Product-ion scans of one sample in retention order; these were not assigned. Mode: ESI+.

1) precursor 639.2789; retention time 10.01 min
#mass/charge,Rel. Int.
639.279,100
637.303,33
552.270,19
465.230,17
537.248,14
551.256,14
553.265,12
337.029,12
451.208,11
521.242,11
565.243,11
547.243,11
637.363,10
581.240,10
479.248,8
637.401,8
492.217,8
221.037,7
393.210,7
539.260,7
388.959,7
494.264,7
522.257,7
183.105,6
493.260,6
503.242,6
637.497,6
467.248,5
393.087,5
462.232,5
224.136,5
525.175,5
637.452,5
488.203,5
491.220,5
607.278,5

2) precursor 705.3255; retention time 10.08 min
#mass/charge,Rel. Int.
705.327,100
373.267,35
374.273,15
375.282,11
379.310,7
169.024,6
149.097,6
377.302,6
351.298,5
701.503,5
378.291,5
173.131,4
556.727,4
209.089,4
242.279,4
620.443,4
563.497,4
703.426,4
395.208,4
701.427,4
703.382,4
691.461,4
588.341,3
233.105,3
684.356,3
409.170,3
376.297,3
380.281,3
677.279,3
245.091,3
498.134,3

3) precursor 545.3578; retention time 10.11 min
#mass/charge,Rel. Int.
307.094,100
433.235,58
308.097,25
434.240,23
545.355,22
121.064,22
165.091,14
125.000,8
243.088,7
91.052,7
489.314,6
543.211,6
225.076,6
169.024,5
226.081,5
124.938,5
309.098,5
437.219,5
543.271,5
209.119,5
543.397,5
247.204,4
200.210,4
98.983,4
166.074,4
133.110,4
150.098,4
527.807,4
291.239,4
255.075,4
105.072,3
163.114,3
181.089,3
433.163,3
467.343,3
135.082,3

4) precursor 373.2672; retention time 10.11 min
#mass/charge,Rel. Int.
373.269,100
371.255,25
197.104,8
333.248,8
355.072,8
109.081,7
156.978,6
303.222,5

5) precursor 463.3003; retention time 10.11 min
#mass/charge,Rel. Int.
463.304,100
461.262,10
424.323,10
176.053,8
294.225,7
167.071,7
321.199,7

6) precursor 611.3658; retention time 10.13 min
#mass/charge,Rel. Int.
611.366,100
609.270,91
419.276,57
550.257,49
499.242,38
500.247,20
551.259,19
420.276,17
477.229,15
435.216,10
478.236,10
463.210,7
481.238,7
533.243,6
251.093,6
421.287,6
192.011,5
549.252,5
191.006,5
501.250,5
536.238,5
608.369,5
521.220,5
239.137,5
608.882,4
172.101,4
187.148,4
417.302,4
522.223,4
552.260,4
451.085,4
522.275,4
294.135,4
192.160,4
207.142,4
402.297,4

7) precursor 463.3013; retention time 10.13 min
#mass/charge,Rel. Int.
463.302,100
461.304,11
219.037,8
229.192,8
183.124,7
381.157,7
367.208,7
446.730,7
125.098,7
447.388,6
351.178,6
439.321,6
331.215,5
145.104,5
461.260,5
460.298,5

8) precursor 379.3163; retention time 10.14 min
#mass/charge,Rel. Int.
379.318,100
313.204,12
331.219,12
377.260,12
377.295,12
123.110,7
271.710,7
361.308,6
301.285,6
335.250,5
295.194,5
336.252,5
349.229,5
377.136,5
377.174,5

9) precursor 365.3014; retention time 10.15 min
#mass/charge,Rel. Int.
365.304,100
363.224,15
363.284,14
196.131,10
199.145,8

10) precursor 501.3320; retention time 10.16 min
#mass/charge,Rel. Int.
263.068,100
121.065,33
371.255,28
499.355,23
165.091,21
389.209,19
145.101,18
264.071,15
499.183,13
485.357,9
252.235,9
139.058,9
265.119,8
122.065,8
217.198,8
376.713,8
151.144,8
312.112,8
499.277,8
466.348,8
390.212,6
375.191,6
247.203,5

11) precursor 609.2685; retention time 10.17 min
#mass/charge,Rel. Int.
609.270,100
499.242,44
419.277,39
550.258,37
420.277,15
551.261,14
607.251,11
491.052,9
477.227,8
566.160,8
463.213,7
500.246,7
435.215,7
462.192,7
565.280,7
477.284,6
536.236,6
606.365,6
592.276,6
475.227,5
549.252,5
308.146,5
348.140,5
478.256,5
351.228,5
453.114,5
535.225,4
533.256,4
181.108,4
589.376,4
594.756,4
295.044,4
209.204,4
339.266,4
107.083,4
501.254,4

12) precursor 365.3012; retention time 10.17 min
#mass/charge,Rel. Int.
365.301,100
363.293,12
143.081,11
349.314,8
285.099,8
321.250,7
240.798,7
360.229,7
135.116,7
205.102,7
233.120,7
147.120,6
105.073,6
157.100,5
159.083,5
205.157,4

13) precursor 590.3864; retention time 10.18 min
#mass/charge,Rel. Int.
351.121,100
331.217,79
477.260,76
375.253,55
376.226,53
477.199,51
121.064,35
170.978,34
255.077,31
588.410,30
478.267,29
590.388,29
503.228,26
247.210,25
551.433,25
377.260,24
147.080,24
295.203,22
569.456,20
140.003,19
358.665,19
124.998,18
316.180,18
209.121,17
478.201,17
139.115,16
98.058,16
135.114,16
168.066,16
313.209,16
253.056,16
587.409,16
267.080,15
479.281,15
391.102,15
135.079,14

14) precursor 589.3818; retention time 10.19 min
#mass/charge,Rel. Int.
125.000,100
589.387,94
121.065,76
477.262,67
351.117,51
165.092,47
477.200,45
375.248,29
478.266,28
170.977,26
257.068,24
331.212,21
169.027,20
463.189,20
98.983,19
166.095,19
291.229,19
551.440,19
352.124,18
295.190,17
376.230,17
109.062,16
213.052,16
124.937,15
147.114,15
247.210,15
380.851,14
571.512,14
143.086,13
249.106,13
503.204,13
587.378,13
115.051,12
341.127,12
235.136,12
253.155,12

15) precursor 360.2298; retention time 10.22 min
#mass/charge,Rel. Int.
358.218,100
326.194,69
360.234,55
358.309,41
152.053,28
258.130,23
105.068,20
164.053,16
149.133,16
179.075,15
216.082,14
141.071,13
178.070,13
322.314,13
230.101,12
267.265,12
106.070,12
341.306,10
342.311,10
237.218,10
327.200,10
173.133,10
321.317,10
154.124,9
163.043,9
111.077,9
150.036,9
303.301,9
180.083,9
244.109,8
180.063,8
232.118,8
328.192,8
126.032,7
137.130,7
155.055,7

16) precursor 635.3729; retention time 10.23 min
#mass/charge,Rel. Int.
635.377,100
633.351,62
633.416,34
632.420,26
463.233,16
521.281,13
551.440,13
251.089,11
632.148,10
633.234,10
331.212,9
464.243,9
515.341,9
548.248,9
505.263,9
569.440,9
575.344,9
576.357,9
403.663,9
501.231,9
313.206,9
348.130,8
546.209,8
552.426,8
205.089,8
569.503,8
221.132,8
121.062,7
295.194,7
575.297,7
595.310,7
296.201,7
169.023,7
332.215,7
632.269,6
420.291,6

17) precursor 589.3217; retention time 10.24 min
#mass/charge,Rel. Int.
589.323,100
477.195,28
375.251,11
282.095,11
170.982,9
477.262,9
376.232,8
169.968,7
351.119,7
478.194,7
165.089,7
325.108,6
99.025,5
235.134,5
331.215,4
121.063,4
225.030,4
587.216,4
124.942,4
124.998,4
531.338,4
587.364,4
312.105,3
503.208,3
140.048,3
253.059,3
587.414,3
341.109,3
332.213,3
585.836,3
374.208,3
291.231,3
478.266,3
249.100,3
95.083,3
156.966,3

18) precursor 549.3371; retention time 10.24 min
#mass/charge,Rel. Int.
549.337,100
476.221,69
503.242,49
521.253,41
477.224,21
504.242,20
121.064,20
522.261,17
489.328,17
493.254,16
546.308,16
463.219,15
377.189,13
477.271,13
226.078,12
420.192,12
435.255,12
434.246,12
308.097,11
207.064,11
448.246,11
488.226,11
307.092,11
422.242,10
489.227,9
505.240,9
509.281,9
547.376,9
225.076,9
546.375,9
420.237,9
461.203,9
492.148,9
359.215,8
151.054,8
299.206,8

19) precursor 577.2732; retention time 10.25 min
#mass/charge,Rel. Int.
577.278,100
574.397,16
575.388,16
376.228,15
123.077,12
574.216,9
224.111,9
558.404,9
223.059,8
575.265,8
274.145,7
185.056,6
292.158,6
373.194,6
521.215,6
145.064,6
265.251,6
128.069,5
358.213,5
575.478,5
549.239,5

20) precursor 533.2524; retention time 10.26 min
#mass/charge,Rel. Int.
533.253,100
515.244,52
507.274,18
516.246,18
447.220,16
500.220,14
505.257,10
506.225,10
435.254,9
508.275,9
434.243,7
487.245,7
474.239,6
517.252,6
433.203,6
501.230,5
477.253,5
490.235,5
459.216,5
531.358,5
489.259,5
462.269,5
461.235,5
471.186,4
420.215,4
514.229,4
448.221,4
462.240,4
436.251,4
485.189,4
488.267,4
471.255,3
475.220,3
478.245,3
502.234,3
456.227,3

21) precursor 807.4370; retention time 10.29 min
#mass/charge,Rel. Int.
807.440,100
400.228,56
344.259,28
366.235,24
464.191,19
804.473,13
805.519,11
345.260,10
367.241,10
433.163,10
171.118,9
208.153,9
787.450,9
174.099,8
523.360,7
402.232,6
262.226,6
145.098,6
269.191,6
432.155,6
434.173,6
804.533,5

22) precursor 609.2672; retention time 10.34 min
#mass/charge,Rel. Int.
609.271,100
607.287,61
550.261,56
499.232,15
551.260,13
535.266,9
477.227,9
435.215,8
464.224,8
327.226,8
607.405,7
536.254,6
534.251,6
537.255,6
305.248,6
478.231,6
533.257,6
407.223,6
449.197,6
419.274,6
420.276,6
476.235,6
552.261,5
463.215,5
277.153,5
175.031,5
205.171,5
605.408,5
420.223,5
521.221,5
436.210,4
491.244,4
343.203,4
324.238,4
324.721,4
334.215,4

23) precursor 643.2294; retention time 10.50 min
#mass/charge,Rel. Int.
643.233,100
593.196,26
549.199,20
625.217,19
565.192,15
626.222,14
555.216,12
641.448,12
537.209,12
519.187,12
584.204,12
627.221,12
509.178,11
548.255,11
524.197,10
551.181,10
540.216,10
596.183,10
585.222,9
608.252,9
594.200,9
111.078,9
575.177,9
300.184,9
495.161,9
534.182,9
512.211,9
538.203,9
584.412,8
526.210,8
502.223,8
640.336,8
313.322,8
520.161,8
107.015,8
397.755,8

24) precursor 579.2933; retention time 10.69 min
#mass/charge,Rel. Int.
579.295,100
533.257,33
577.274,27
389.271,21
461.236,21
576.359,15
534.255,14
521.206,14
449.222,13
460.228,12
477.253,12
462.233,9
301.146,9
577.215,9
147.126,9
447.221,9
522.252,8
162.908,8
570.400,8
137.065,8
368.295,8
119.087,8
281.142,7
407.225,7
450.343,7
450.239,6
550.261,6
551.250,6
491.244,6
487.331,5
535.257,5
552.260,5

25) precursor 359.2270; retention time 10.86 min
#mass/charge,Rel. Int.
359.228,100
105.070,93
122.096,63
328.209,35
341.311,34
326.195,27
123.117,26
149.046,23
151.052,21
106.074,18
149.025,18
357.267,15

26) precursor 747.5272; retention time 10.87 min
#mass/charge,Rel. Int.
747.531,100
745.465,19
134.044,16
745.546,14
328.248,14
293.210,12
729.537,12
184.072,11
614.482,10
310.217,10
518.473,9
169.099,8
148.118,7
152.053,7
731.450,7
249.112,7
118.072,7
461.288,7
360.236,7
346.260,6
744.472,6
689.433,6
730.511,6
711.498,6
664.445,5
712.512,5
202.076,5
292.230,5
358.214,5
744.299,5
596.487,5

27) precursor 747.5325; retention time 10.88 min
#mass/charge,Rel. Int.
747.529,100
292.227,26
328.250,19
293.209,14
310.239,13
311.239,12
346.259,11
224.053,10
479.298,10
385.228,10
134.044,10
184.076,10
275.203,10
729.520,9
274.209,9
293.237,9
426.248,8
210.042,8
251.195,7
744.485,7
362.231,7
416.222,7
347.267,7
408.248,7
730.533,6
116.037,6
152.036,6
711.527,6
130.052,6
278.127,6
151.086,6
158.041,6
248.212,6
267.145,6
745.498,6
95.050,5

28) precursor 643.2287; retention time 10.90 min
#mass/charge,Rel. Int.
643.230,100
625.220,22
593.193,19
627.220,14
565.196,14
519.195,14
626.217,14
641.218,13
521.194,13
550.205,12
595.191,11
567.192,10
537.200,9
549.210,9
575.190,8
584.216,8
520.195,8
513.231,7
509.174,7
555.219,7
594.202,7
522.188,6
557.221,6
533.182,6
577.195,6
483.224,6
487.216,6
484.209,5
566.201,5
550.254,5
538.210,5
548.237,5
586.217,5
551.197,5
582.199,5
504.173,4

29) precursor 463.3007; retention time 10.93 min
#mass/charge,Rel. Int.
463.302,100
350.836,8
448.287,7
449.205,7
461.329,7
423.317,7
442.327,5

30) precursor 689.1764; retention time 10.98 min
#mass/charge,Rel. Int.
689.179,100
687.179,78
669.176,16
627.171,15
670.171,14
502.240,14
501.225,14
611.141,13
485.235,13
596.156,12
687.506,12
484.228,12
593.154,11
669.541,11
504.251,11
637.141,11
621.147,11
687.542,11
521.262,10
535.225,10
609.156,10
594.163,10
640.149,10
619.131,9
566.125,9
657.157,9
672.162,8
687.357,8
531.240,8
564.139,8
257.146,8
196.078,8
537.121,8
610.155,8
613.161,8
638.148,8

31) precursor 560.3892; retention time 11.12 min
#mass/charge,Rel. Int.
560.391,100
558.377,45
179.069,34
197.080,34
448.260,20
166.068,14
558.447,13
151.075,12
260.136,12
446.256,12
557.427,12
451.224,11
336.146,10
284.160,10
422.196,10
153.063,9
180.077,8
236.130,8
388.255,8
344.230,8
237.132,7
276.123,7
198.083,6
208.131,6
239.084,6

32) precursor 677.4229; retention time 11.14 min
#mass/charge,Rel. Int.
677.423,100
505.274,28
565.308,22
675.413,13
675.474,11
617.399,11
674.508,10
401.285,10
575.262,10
633.745,10
674.457,10
376.230,9
119.083,9
358.217,9
91.052,9
131.076,9
392.260,9
235.086,9
297.101,9
316.116,8
345.215,8
180.191,8
289.148,8
369.327,8
217.099,7
589.417,7
561.370,7
360.231,6
377.221,6
506.280,6
251.090,6
375.204,6
507.295,6
561.222,6
566.291,6
635.285,6

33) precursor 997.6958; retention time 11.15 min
#mass/charge,Rel. Int.
997.698,100
591.381,18
994.645,11
547.387,9
993.765,8
358.207,6
560.390,6
540.363,6
477.308,5
539.369,5

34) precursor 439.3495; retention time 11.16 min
#mass/charge,Rel. Int.
439.350,100
133.100,14
437.333,13
163.110,13
193.159,9
437.391,9
189.167,9
183.113,8
203.125,8
215.175,8
287.232,7
297.259,6
147.115,6
421.336,6
436.290,5
436.330,5

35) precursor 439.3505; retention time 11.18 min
#mass/charge,Rel. Int.
439.353,100
121.100,16
397.322,13
287.238,11
205.159,9
161.129,8
301.206,7
149.099,7
165.129,7
133.060,6
215.177,6
189.166,6
437.202,6
175.146,5
437.333,5
419.379,5
271.242,5

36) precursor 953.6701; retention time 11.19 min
#mass/charge,Rel. Int.
953.670,100
477.323,22
951.621,15
500.371,10
949.715,10
951.454,8
344.201,6
950.736,6

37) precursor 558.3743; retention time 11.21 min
#mass/charge,Rel. Int.
558.376,100
446.253,27
388.252,24
236.129,20
257.099,11
500.377,10
366.262,10
555.382,10
305.171,9
140.048,9
216.104,9
236.100,9
139.070,8
502.319,8
555.021,8
163.111,8
274.106,8
498.356,8
215.127,7
208.138,7
276.120,7
181.122,7
307.313,7
556.349,7
556.549,6
234.116,6
267.214,6
447.259,6
448.274,6
278.142,6
341.340,6
360.237,6
254.139,6
334.126,5
556.497,5

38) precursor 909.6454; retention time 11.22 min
#mass/charge,Rel. Int.
909.649,100
587.465,11
905.699,10
360.354,8
404.119,8
515.661,8
906.714,8
529.372,8
907.595,8
477.327,7
646.414,7
294.189,5

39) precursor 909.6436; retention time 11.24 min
#mass/charge,Rel. Int.
909.648,100
907.597,9
275.173,7
222.091,7
587.479,7
307.136,6
189.098,6
905.713,6
426.222,6
223.148,5
477.317,5
907.278,5
630.483,4
478.331,4

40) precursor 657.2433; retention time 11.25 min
#mass/charge,Rel. Int.
657.247,100
639.237,25
593.195,23
376.226,21
654.445,19
279.084,14
641.234,13
640.240,11
565.200,11
584.215,11
585.221,10
586.218,10
538.202,9
519.198,9
594.201,9
521.195,9
567.203,9
377.231,8
577.179,8
596.205,8
511.191,8
145.098,7
528.227,7
509.175,7
569.197,7
549.198,6
642.259,6
550.201,6
203.088,6
503.243,6
359.217,6
575.182,6
538.164,6
157.102,6
207.084,5
477.219,5

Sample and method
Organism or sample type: Cyanobacteria
MS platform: maXis
Preparation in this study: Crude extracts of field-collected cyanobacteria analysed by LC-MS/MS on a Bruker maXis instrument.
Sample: method: maXis LC-MS/MS; material: field-collected marine cyanobacteria crude extract
Dataset: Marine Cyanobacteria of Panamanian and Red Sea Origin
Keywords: cyanobacteria
Repository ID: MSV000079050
